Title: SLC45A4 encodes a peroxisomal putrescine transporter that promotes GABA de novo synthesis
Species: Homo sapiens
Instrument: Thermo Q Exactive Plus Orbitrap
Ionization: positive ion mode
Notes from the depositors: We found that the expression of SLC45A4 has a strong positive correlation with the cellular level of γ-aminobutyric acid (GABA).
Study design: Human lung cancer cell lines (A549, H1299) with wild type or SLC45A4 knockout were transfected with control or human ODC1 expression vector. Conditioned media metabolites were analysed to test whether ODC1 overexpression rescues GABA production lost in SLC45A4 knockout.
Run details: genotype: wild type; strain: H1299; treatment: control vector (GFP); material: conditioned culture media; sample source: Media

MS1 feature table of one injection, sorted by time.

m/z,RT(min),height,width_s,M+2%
683.987,6.20,2.9e5,6,-
80.948,6.20,2.8e5,13,-
498.990,6.20,2.6e5,9,-
809.938,6.20,2.6e5,6,-
787.959,6.20,2.2e5,10,-
879.462,6.20,1.7e5,6,-
725.489,6.20,1.6e5,3,-
750.897,6.20,1.6e5,11,-
748.004,6.20,1.6e5,5,-
745.614,6.20,1.5e5,11,-
104.009,6.20,1.4e5,10,-
908.483,6.20,1.3e5,2,-
301.141,6.20,1.3e5,9,-
125.071,6.20,1.2e5,3,-
742.966,6.20,1.1e5,6,-
638.012,6.21,4.1e5,5,-
738.916,6.21,4.0e5,9,-
720.015,6.21,3.0e5,5,-
705.956,6.21,2.5e5,9,-
351.211,6.21,2.2e5,2,-
580.994,6.21,1.7e5,5,-
871.952,6.21,1.4e5,4,-
169.980,6.21,1.1e5,4,-
436.013,6.21,2.0e5,8,-
206.040,6.21,1.4e5,10,-
333.955,6.21,1.2e5,8,-
555.001,6.21,1.1e5,2,-
715.458,6.22,3.4e5,7,-
510.938,6.22,3.0e5,10,-
810.918,6.22,2.7e5,7,-
502.941,6.22,1.5e5,4,-
435.989,6.22,1.1e5,6,-
533.910,6.22,2.5e5,9,-
458.970,6.22,2.4e5,9,-
832.900,6.22,2.3e5,2,-
719.927,6.22,1.6e5,4,-
280.163,6.22,1.5e5,2,-
440.949,6.22,1.4e5,6,-
914.903,6.22,1.3e5,2,-
521.929,6.23,3.6e5,9,-
228.992,6.23,3.3e5,12,-
551.938,6.23,2.9e5,4,-
551.452,6.23,2.8e5,5,-
686.926,6.23,2.1e5,5,-
492.908,6.23,1.9e5,5,-
251.953,6.23,1.7e5,14,-
850.441,6.23,1.5e5,4,-
543.942,6.23,1.3e5,2,-
166.017,6.23,1.3e5,4,-
482.906,6.23,2.4e5,6,-
350.790,6.23,1.9e5,4,-
801.930,6.23,1.5e5,2,-
386.078,6.23,1.2e5,5,-
727.438,6.24,2.4e5,9,-
599.994,6.24,2.0e5,9,-
520.969,6.24,1.2e5,5,-
262.135,6.24,1.2e5,11,-
873.901,6.24,9.3e4,2,-
449.000,6.24,9.0e4,5,-
105.028,6.24,2.9e5,2,-
615.913,6.24,2.0e5,4,-
222.071,6.24,1.9e5,10,-
438.917,6.24,1.9e5,7,-
321.950,6.24,1.8e5,14,-
269.144,6.24,1.5e5,2,-
286.126,6.24,1.3e5,7,-
322.970,6.24,1.2e5,4,-
263.985,6.24,1.1e5,10,-
432.717,6.24,9.9e4,2,-
349.183,6.25,3.6e5,17,-
411.010,6.25,2.7e5,14,-
393.209,6.25,2.5e5,14,-
660.964,6.25,2.2e5,9,-
952.942,6.25,2.2e5,10,-
187.080,6.25,1.9e5,2,-
168.147,6.25,1.8e5,6,-
353.976,6.25,1.7e5,10,-
203.934,6.25,1.5e5,6,-
727.928,6.25,1.3e5,2,-
366.950,6.25,9.6e4,2,-
632.928,6.25,8.9e4,5,-
698.905,6.25,8.5e4,2,-
460.925,6.25,3.2e5,15,-
604.922,6.25,2.6e5,6,-
628.888,6.25,1.5e5,6,-
614.955,6.25,1.4e5,12,-
520.920,6.25,1.2e5,9,-
229.962,6.25,9.9e4,2,-
277.090,6.26,2.4e5,3,-
541.951,6.26,2.2e5,11,-
602.948,6.26,2.2e5,12,-
427.991,6.26,1.3e5,2,-
304.008,6.26,1.3e5,5,-
363.961,6.26,1.1e5,7,-
522.951,6.26,1.0e5,4,-
215.986,6.26,2.8e5,17,-
646.912,6.26,2.7e5,6,-
668.893,6.26,1.9e5,4,-
189.074,6.26,1.7e5,8,-
245.136,6.26,1.1e5,8,-
284.948,6.26,1.1e5,7,-
243.120,6.26,1.1e5,7,-
364.953,6.27,4.0e5,9,-
299.009,6.27,1.2e5,5,-
237.967,6.27,1.1e5,11,-
648.892,6.27,1.1e5,4,-
281.957,6.27,1.1e5,8,-
790.915,6.27,1.1e5,4,-
399.178,6.27,1.1e5,2,-
520.969,6.27,9.8e4,2,-
186.916,6.27,3.4e5,3,-
147.998,6.27,2.3e5,16,-
268.862,6.27,2.3e5,3,-
599.854,6.27,2.0e5,7,-
586.891,6.27,1.7e5,6,-
519.969,6.27,1.1e5,3,-
162.951,6.27,1.1e5,3,-
393.298,6.28,3.0e5,10,-
233.100,6.28,1.8e5,6,-
708.913,6.28,1.7e5,5,-
306.884,6.28,1.1e5,2,-
710.891,6.28,1.1e5,5,-
528.960,6.28,1.0e5,2,-
526.933,6.28,7.1e4,2,-
378.922,6.28,3.5e5,10,-
176.055,6.28,2.9e5,4,-
626.910,6.28,2.3e5,6,-
438.942,6.28,2.2e5,10,-
564.910,6.28,1.8e5,13,-
172.058,6.28,1.8e5,6,-
242.100,6.28,1.5e5,7,-
177.038,6.28,1.3e5,5,-
465.267,6.28,9.3e4,4,-
333.188,6.28,8.0e4,2,-
273.167,6.29,3.9e5,17,-
544.907,6.29,1.9e5,10,-
198.951,6.29,1.1e5,9,-
262.113,6.29,1.0e5,6,-
130.958,6.29,2.5e5,15,-
177.135,6.29,2.4e5,4,-
356.913,6.29,1.5e5,8,-
269.209,6.29,8.4e4,6,-
403.953,6.29,6.9e4,3,-
208.939,6.29,6.3e4,7,-
546.886,6.30,1.6e5,8,-
287.146,6.30,1.2e5,7,-
350.186,6.30,6.7e4,2,-
197.090,6.30,1.4e5,6,-
313.235,6.30,1.2e5,9,-
227.187,6.30,1.0e5,3,-
360.924,6.30,1.0e5,7,-
295.934,6.30,8.4e4,9,-
199.094,6.30,7.5e4,6,-
366.950,6.30,6.4e4,2,-
171.063,6.31,2.8e5,4,-
522.925,6.31,2.4e5,8,-
462.904,6.31,2.3e5,7,-
337.967,6.31,2.1e5,20,-
241.116,6.31,1.9e5,7,-
144.928,6.31,1.8e5,20,-
228.121,6.31,1.0e5,5,-
217.973,6.31,6.8e4,10,-
299.968,6.31,5.4e4,6,-
402.883,6.31,1.7e5,8,-
422.885,6.31,1.4e5,7,-
289.162,6.31,9.9e4,7,-
205.058,6.31,6.6e4,3,-
382.906,6.31,5.6e4,3,-
139.012,6.32,3.2e5,4,-
245.100,6.32,3.1e5,14,-
212.936,6.32,2.0e5,5,-
548.865,6.32,1.3e5,5,-
157.084,6.32,1.1e5,10,-
380.875,6.32,7.1e4,4,-
82.946,6.32,6.6e4,2,-
242.962,6.32,6.1e4,3,-
400.904,6.32,2.2e5,8,-
524.904,6.32,1.8e5,7,-
526.884,6.32,1.6e5,7,-
201.110,6.32,7.5e4,8,-
405.186,6.32,6.3e4,5,-
654.829,6.32,6.2e4,3,-
215.089,6.33,3.2e5,4,-
285.142,6.33,1.2e5,9,-
252.929,6.34,1.6e5,8,-
486.865,6.34,1.2e5,6,-
440.922,6.34,5.7e4,3,-
446.846,6.34,5.4e4,2,-
442.901,6.34,4.9e4,3,-
155.964,6.34,2.0e5,18,-
274.936,6.34,2.0e5,8,-
464.884,6.34,1.4e5,6,-
239.947,6.34,1.2e5,12,-
630.868,6.34,1.0e5,5,-
134.170,6.34,8.5e4,26,-
632.847,6.34,8.5e4,5,-
223.008,6.34,7.8e4,16,-
323.929,6.34,7.6e4,11,-
319.896,6.34,6.8e4,10,-
716.829,6.34,6.4e4,3,-
570.847,6.34,6.3e4,5,-
148.172,6.34,5.7e4,27,-
358.919,6.35,2.1e5,7,-
209.261,6.35,1.5e5,19,-
135.176,6.35,2.0e5,28,-
692.868,6.35,5.1e4,2,-
112.112,6.36,4.0e5,28,-
302.974,6.36,2.0e5,12,-
78.119,6.36,9.8e4,28,-
187.094,6.36,5.8e4,4,-
147.162,6.36,2.0e5,27,-
104.108,6.36,1.7e5,41,-
340.882,6.36,1.7e5,8,-
160.181,6.36,1.0e5,27,-
229.962,6.36,9.0e4,15,-
72.082,6.36,7.9e4,38,-
133.152,6.36,6.0e4,26,-
345.911,6.36,5.6e4,9,-
608.886,6.36,5.5e4,5,-
377.178,6.36,5.1e4,6,-
245.234,6.37,7.9e4,21,-
279.939,6.37,4.9e4,10,-
333.152,6.37,1.3e5,19,-
147.171,6.37,5.7e4,4,-
610.932,6.37,5.5e4,2,-
591.938,6.38,1.2e5,3,-
100.051,6.38,7.5e4,37,-
577.872,6.38,5.1e4,4,-
153.200,6.38,5.0e4,18,-
184.889,6.38,2.6e5,14,-
215.978,6.38,1.5e5,17,-
306.885,6.38,6.1e4,9,-
213.110,6.38,4.7e4,3,-
153.209,6.39,1.6e5,29,-
224.882,6.39,1.3e5,11,-
363.163,6.39,6.0e4,4,-
275.110,6.39,1.8e5,18,-
181.170,6.39,1.4e5,29,-
319.137,6.39,1.1e5,11,-
290.853,6.39,7.5e4,10,-
253.924,6.39,6.8e4,10,-
333.188,6.39,6.7e4,5,-
187.078,6.39,4.7e4,2,-
161.165,6.40,6.1e4,39,-
104.959,6.41,9.9e4,4,-
263.997,6.42,4.8e4,18,-
127.123,6.44,9.4e4,49,-
147.171,6.44,5.0e4,5,-
118.150,6.45,7.0e4,27,-
576.911,6.47,5.0e4,7,-
610.933,6.48,5.5e4,4,-
155.082,6.51,8.6e4,11,-
284.814,6.56,1.1e5,3,-
401.207,6.56,1.1e5,18,-
325.841,6.56,5.0e4,2,-
216.028,6.57,6.4e4,26,-
258.033,6.58,5.2e4,3,-
114.055,6.60,4.9e4,13,-
284.814,6.61,1.2e5,5,-
591.938,6.61,1.2e5,3,-
203.934,6.62,1.4e5,33,-
162.907,6.63,4.0e5,32,-
86.061,6.63,3.4e5,15,-
139.988,6.63,2.9e5,42,-
610.932,6.63,5.4e4,5,-
133.069,6.63,2.2e5,13,-
419.276,6.63,1.9e5,18,-
144.102,6.63,1.1e5,29,-
163.907,6.65,5.3e4,19,-
247.885,6.66,6.2e4,22,-
135.048,6.67,1.6e5,7,-
158.165,6.69,1.1e5,47,-
134.118,6.69,5.1e4,35,-
121.072,6.70,5.7e4,8,-
111.067,6.73,6.4e4,37,-
591.939,6.75,1.3e5,2,-
201.997,6.75,6.4e4,38,-
325.841,6.75,4.8e4,1,-
176.997,6.76,3.2e5,39,-
610.933,6.76,5.9e4,8,-
309.218,6.76,5.0e4,18,-
231.084,6.78,2.0e5,46,-
202.001,6.78,1.4e5,39,-
141.984,6.78,1.2e5,41,-
146.093,6.78,1.0e5,11,-
159.970,6.78,9.7e4,39,-
474.292,6.78,5.4e4,30,-
101.071,6.78,1.9e5,34,-
100.087,6.78,1.2e5,53,-
183.010,6.78,5.2e4,25,-
203.996,6.78,5.1e4,33,-
96.056,6.79,5.4e4,70,-
162.113,6.82,4.1e5,9,-
141.102,6.84,4.9e4,15,-
125.083,6.85,5.0e4,17,-
76.076,6.85,4.8e4,62,-
202.994,6.86,3.5e5,40,-
157.975,6.86,2.5e5,39,-
185.022,6.86,7.4e4,37,-
145.134,6.86,5.6e4,45,-
181.015,6.86,1.1e5,40,-
98.072,6.86,8.2e4,44,-
260.045,6.86,5.1e4,31,-
240.028,6.87,1.5e5,39,-
204.994,6.87,1.0e5,40,-
242.023,6.87,6.8e4,24,-
158.013,6.87,5.0e4,34,-
114.103,6.87,4.1e5,41,-
182.032,6.87,2.2e5,41,-
121.040,6.87,5.6e4,65,-
167.049,6.88,1.4e5,40,-
157.170,6.88,8.7e4,37,-
176.092,6.88,7.2e4,11,-
106.087,6.88,2.5e5,29,-
129.077,6.88,1.7e5,31,-
200.034,6.88,7.0e4,24,-
113.035,6.89,5.1e4,12,-
118.150,6.89,4.7e4,7,-
194.103,6.90,2.5e5,18,-
225.072,6.90,1.5e5,38,-
550.915,6.90,8.9e4,13,-
242.053,6.90,6.2e4,39,-
245.234,6.90,5.1e4,4,-
129.066,6.91,4.0e5,9,-
145.097,6.91,5.1e4,46,-
199.039,6.91,1.0e5,38,-
84.056,6.91,7.0e4,59,-
478.859,6.92,6.1e4,11,-
597.914,6.92,2.1e5,11,-
315.123,6.92,1.3e5,62,-
589.962,6.92,9.1e4,9,-
170.137,6.92,8.0e4,546,-
142.134,6.92,7.3e4,31,-
218.034,6.92,6.0e4,24,-
360.223,6.92,5.3e4,5,-
156.102,6.92,4.8e4,36,-
379.253,6.93,3.6e5,121,-
579.909,6.93,1.9e5,11,-
184.046,6.93,1.1e5,38,-
567.942,6.93,8.6e4,13,-
615.942,6.93,6.3e4,11,-
612.944,6.93,5.7e4,12,-
529.923,6.93,5.6e4,4,-
460.276,6.93,5.3e4,4,-
459.304,6.93,4.9e4,3,-
388.212,6.93,4.8e4,6,-
576.911,6.94,1.5e5,10,-
74.061,6.94,1.3e5,21,-
87.067,6.94,6.8e4,32,-
650.396,6.94,4.9e4,3,-
614.940,6.95,3.3e5,11,-
535.884,6.95,2.8e5,11,-
187.058,6.95,2.6e5,15,-
214.988,6.95,2.5e5,25,-
570.940,6.95,2.4e5,11,-
573.912,6.95,2.3e5,11,-
595.935,6.95,1.5e5,9,-
512.896,6.95,1.0e5,12,-
206.078,6.95,1.0e5,37,-
166.052,6.95,1.0e5,40,-
586.964,6.95,9.0e4,9,-
556.885,6.95,8.2e4,12,-
495.869,6.95,7.7e4,12,-
256.024,6.95,6.6e4,20,-
196.155,6.95,5.3e4,43,-
598.916,6.95,5.2e4,4,-
256.014,6.95,9.4e4,28,-
183.062,6.95,5.5e4,29,-
172.097,6.95,5.3e4,60,-
201.026,6.95,5.0e4,32,-
139.018,6.95,4.8e4,28,-
245.114,6.96,1.2e5,8,-
406.281,6.96,1.2e5,20,-
182.103,6.96,1.0e5,14,-
121.069,6.96,8.0e4,18,-
322.186,6.96,5.4e4,61,-
102.056,6.97,3.4e5,25,-
139.050,6.97,2.1e5,61,-
284.814,6.97,7.2e4,6,-
141.066,6.97,7.0e4,49,-
574.913,6.98,8.1e4,7,-
610.932,6.98,4.8e4,2,-
165.076,7.00,5.9e4,9,-
250.995,7.00,5.5e4,35,-
227.992,7.00,1.4e5,9,-
338.108,7.00,7.6e4,44,-
284.186,7.00,6.0e4,113,-
262.113,7.00,5.7e4,47,-
186.113,7.00,5.0e4,44,-
222.113,7.00,4.9e4,26,-
115.062,7.01,1.0e5,41,-
229.987,7.01,5.9e4,6,-
113.035,7.01,5.1e4,35,-
197.090,7.03,8.1e4,34,-
160.097,7.04,6.3e4,37,-
89.055,7.04,5.3e4,36,-
111.017,7.04,5.1e4,29,-
164.030,7.05,1.0e5,19,-
155.076,7.05,4.8e4,39,-
130.061,7.06,1.2e5,40,-
